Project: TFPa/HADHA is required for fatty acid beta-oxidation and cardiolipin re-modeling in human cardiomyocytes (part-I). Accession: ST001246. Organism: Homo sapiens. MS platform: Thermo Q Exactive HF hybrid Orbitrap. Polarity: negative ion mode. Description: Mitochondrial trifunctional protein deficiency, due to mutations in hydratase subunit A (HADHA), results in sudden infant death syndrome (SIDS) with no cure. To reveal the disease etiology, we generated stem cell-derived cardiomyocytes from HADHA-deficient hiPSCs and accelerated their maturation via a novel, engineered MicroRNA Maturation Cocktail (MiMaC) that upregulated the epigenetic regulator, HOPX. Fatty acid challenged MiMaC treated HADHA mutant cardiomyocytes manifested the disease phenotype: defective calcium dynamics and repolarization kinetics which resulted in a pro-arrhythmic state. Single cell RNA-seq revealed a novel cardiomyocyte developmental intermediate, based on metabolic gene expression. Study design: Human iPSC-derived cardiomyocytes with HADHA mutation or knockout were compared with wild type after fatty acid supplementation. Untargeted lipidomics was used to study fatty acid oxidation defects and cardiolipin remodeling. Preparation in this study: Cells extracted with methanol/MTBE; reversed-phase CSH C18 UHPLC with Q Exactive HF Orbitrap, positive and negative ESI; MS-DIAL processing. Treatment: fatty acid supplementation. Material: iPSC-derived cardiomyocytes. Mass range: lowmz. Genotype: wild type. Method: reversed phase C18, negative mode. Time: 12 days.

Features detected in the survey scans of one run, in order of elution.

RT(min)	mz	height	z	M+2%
2.21	304.2574	6.0e5	-	-
2.21	141.0000	5.7e5	-	-
2.21	340.2549	5.3e5	-	-
2.21	260.2806	2.9e5	-	-
2.21	139.0060	2.4e5	-	-
2.21	536.4743	2.0e5	-	-
2.21	588.5120	1.9e5	-	-
2.21	222.9363	1.8e5	-	-
2.21	169.0509	1.8e5	-	-
2.22	212.0155	6.7e5	-	-
2.22	250.3307	3.5e5	-	-
2.22	293.1758	3.2e5	-	-
2.22	377.2287	2.7e5	-	-
2.22	256.3605	2.6e5	-	-
2.22	254.1132	2.5e5	-	-
2.23	533.4552	8.6e5	1	-
2.23	413.2224	2.5e5	-	-
2.23	251.8490	1.4e5	-	-
2.23	158.9783	1.2e5	-	-
2.24	419.2392	5.4e5	-	-
2.24	408.2479	4.7e5	-	-
2.24	260.2739	3.6e5	-	-
2.24	353.2810	3.6e5	-	-
2.24	313.1917	3.6e5	-	-
2.24	351.2206	3.5e5	-	-
2.24	250.3368	3.5e5	-	-
2.24	339.2151	3.4e5	-	-
2.24	122.0348	3.0e5	-	-
2.24	258.6838	2.7e5	-	-
2.24	615.4586	2.7e5	-	-
2.24	311.1688	2.3e5	-	-
2.24	395.1944	1.5e5	-	-
2.24	354.2758	1.3e5	-	-
2.24	491.3598	1.2e5	-	-
2.24	587.5078	5.4e5	-	-
2.24	358.1513	3.6e5	-	-
2.24	344.1355	2.9e5	-	-
2.24	254.1192	2.8e5	-	-
2.24	256.3548	1.6e5	-	-
2.24	253.2172	1.3e5	-	-
2.25	132.0192	5.6e5	-	-
2.25	315.2538	3.8e5	-	-
2.25	439.3063	3.6e5	-	-
2.25	374.2813	3.5e5	-	-
2.25	449.3125	3.1e5	-	-
2.25	157.0510	2.6e5	-	-
2.25	901.3659	1.9e5	-	-
2.27	109.0395	4.1e5	-	-
2.27	255.3032	3.1e5	-	-
2.27	142.0400	2.1e5	-	-
2.27	120.0555	4.9e5	-	-
2.27	370.2963	1.4e5	-	-
2.28	127.0001	7.9e5	-	-
2.28	130.0399	4.6e5	-	-
2.28	144.0556	4.2e5	-	-
2.28	136.8905	2.3e5	-	-
2.28	145.0509	2.2e5	-	-
2.28	143.9903	2.1e5	-	-
2.28	169.0510	1.3e5	-	-
2.29	243.9531	1.4e5	-	-
2.29	212.0521	1.4e5	-	-
2.29	212.1338	5.9e5	-	-
2.34	119.9458	5.2e5	-	-
2.34	198.0587	1.3e5	-	-
2.38	375.2752	4.0e5	1	-
2.38	105.0446	1.6e5	-	-
2.38	546.3183	1.5e5	-	-
2.39	133.0396	1.2e5	-	-
2.40	506.3776	1.3e5	-	-
2.41	143.9145	3.9e5	-	-
2.41	365.2463	3.3e5	1	-
2.41	223.0197	1.5e5	-	-
2.41	118.9683	1.3e5	-	-
2.41	212.0215	3.6e5	-	-
2.41	463.3283	3.4e5	-	-
2.41	181.0086	2.6e5	-	-
2.41	114.9328	1.9e5	-	-
2.41	299.0062	1.9e5	-	-
2.41	410.9874	1.4e5	-	-
2.41	111.0188	1.4e5	-	-
2.41	222.0168	1.3e5	-	-
2.41	247.0175	1.2e5	-	-
2.41	128.0341	1.2e5	-	-
2.41	352.9455	1.2e5	-	-
2.42	139.0059	5.1e5	-	-
2.42	311.1688	4.8e5	1	-
2.42	184.0427	4.4e5	-	-
2.42	280.2646	4.4e5	-	-
2.42	220.0197	3.3e5	-	-
2.42	328.9843	2.3e5	-	-
2.42	481.3310	1.7e5	-	-
2.42	204.9701	1.6e5	-	-
2.42	286.9738	1.5e5	-	-
2.42	265.1481	1.4e5	-	-
2.42	433.3357	1.4e5	-	-
2.42	166.0321	1.4e5	-	-
2.42	133.0131	1.2e5	-	-
2.43	325.1843	8.4e5	1	-
2.43	293.1759	6.0e5	1	-
2.43	246.9812	3.7e5	-	-
2.43	339.1991	2.7e5	-	-
2.43	122.0348	2.6e5	-	-
2.43	365.2310	1.9e5	-	-
2.43	326.2700	1.3e5	-	-
2.43	263.0125	1.2e5	-	-
2.43	413.2681	1.2e5	-	-
2.43	563.5052	1.2e5	-	-
2.44	363.2518	9.6e5	1	-
2.44	394.2630	6.8e5	1	-
2.44	101.9325	6.7e5	-	-
2.44	613.5238	4.8e5	1	-
2.44	117.9275	3.8e5	-	-
2.44	445.2549	3.2e5	-	-
2.44	349.2359	3.1e5	-	-
2.44	201.0249	2.7e5	-	-
2.44	415.2621	2.7e5	1	-
2.44	102.9307	2.1e5	-	-
2.44	449.3127	2.0e5	1	-
2.44	491.3597	1.9e5	-	-
2.44	317.2253	1.7e5	-	-
2.44	377.2366	1.7e5	-	-
2.44	466.3002	1.5e5	-	-
2.44	305.0230	1.4e5	-	-
2.44	439.2840	1.3e5	-	-
2.44	345.0155	1.3e5	-	-
2.44	171.1018	1.2e5	-	-
2.44	439.2381	1.2e5	-	-
2.44	327.2541	4.8e5	1	-
2.44	212.1342	4.5e5	-	-
2.44	116.9713	3.6e5	-	-
2.44	439.3066	2.3e5	-	-
2.44	431.2391	1.5e5	-	-
2.44	269.0883	1.3e5	-	-
2.44	403.2442	1.2e5	-	-
2.44	141.0522	1.2e5	-	-
2.45	212.0171	7.2e5	-	-
2.45	419.3201	1.6e5	-	-
2.46	344.1354	2.3e5	-	-
2.48	120.0555	4.6e5	-	-
2.48	144.0193	1.3e5	-	-
2.49	165.9782	1.3e5	-	-
2.50	136.8906	1.8e5	-	-
2.50	131.0351	1.2e5	-	-
2.50	389.2912	8.2e5	1	-
2.50	119.9458	5.6e5	-	-
2.50	375.2750	1.7e5	-	-
2.52	133.0508	1.2e5	-	-
2.53	212.0590	3.6e5	-	-
2.54	106.0398	5.6e5	-	-
2.54	212.9272	1.4e5	-	-
2.54	211.2265	1.4e5	-	-
2.55	143.9903	2.1e5	-	-
2.56	465.3223	4.7e5	1	-
2.56	120.0555	4.7e5	-	-
2.56	118.0399	4.6e5	-	-
2.56	451.3067	2.2e5	1	-
2.56	304.9400	1.3e5	-	-
2.56	401.2910	7.8e5	1	-
2.56	391.2629	2.8e5	1	-
2.56	303.2331	1.6e5	-	-
2.57	212.0140	3.0e5	-	-
2.58	212.0202	6.7e5	-	-
2.58	215.8975	1.4e5	-	-
2.58	208.3523	1.3e5	-	-
2.60	143.0352	1.3e5	-	-
2.61	127.0001	7.7e5	-	-
2.61	121.9428	2.0e5	-	-
2.61	211.2287	1.3e5	-	-
2.63	212.0198	6.7e5	-	-
2.63	212.0525	1.2e5	-	-
2.65	212.0968	1.3e5	-	-
2.66	118.0399	4.7e5	-	-
2.67	127.0001	7.5e5	1	-
2.68	109.0395	3.9e5	-	-
2.69	212.0165	7.4e5	-	-
2.69	106.0398	5.0e5	1	-
2.69	401.2909	2.9e5	1	-
2.71	119.9458	5.1e5	-	-
2.71	465.3042	1.4e5	-	-
2.73	143.9904	2.4e5	-	-
2.74	141.0000	4.2e5	-	-
2.76	212.1001	1.3e5	-	-
2.77	134.8935	5.1e5	-	-
2.77	132.0556	3.9e5	-	-
2.78	239.0594	8.1e5	-	-
2.78	313.0785	3.5e5	1	-
2.78	223.0278	2.5e5	-	-
2.79	146.0349	1.4e5	-	-
2.79	212.0166	7.7e5	1	-
2.79	212.0934	3.0e5	-	-
2.79	134.0712	1.2e5	-	-
2.80	114.9351	3.2e5	-	-
2.80	143.9145	2.1e5	-	-
2.80	212.0523	1.4e5	-	-
2.82	116.9275	9.0e5	-	-
2.82	379.2619	9.6e5	1	37
2.82	212.1300	7.0e5	1	-
2.83	212.0651	8.6e5	-	-
2.84	395.2953	1.8e5	-	-
2.85	144.0193	1.2e5	-	-
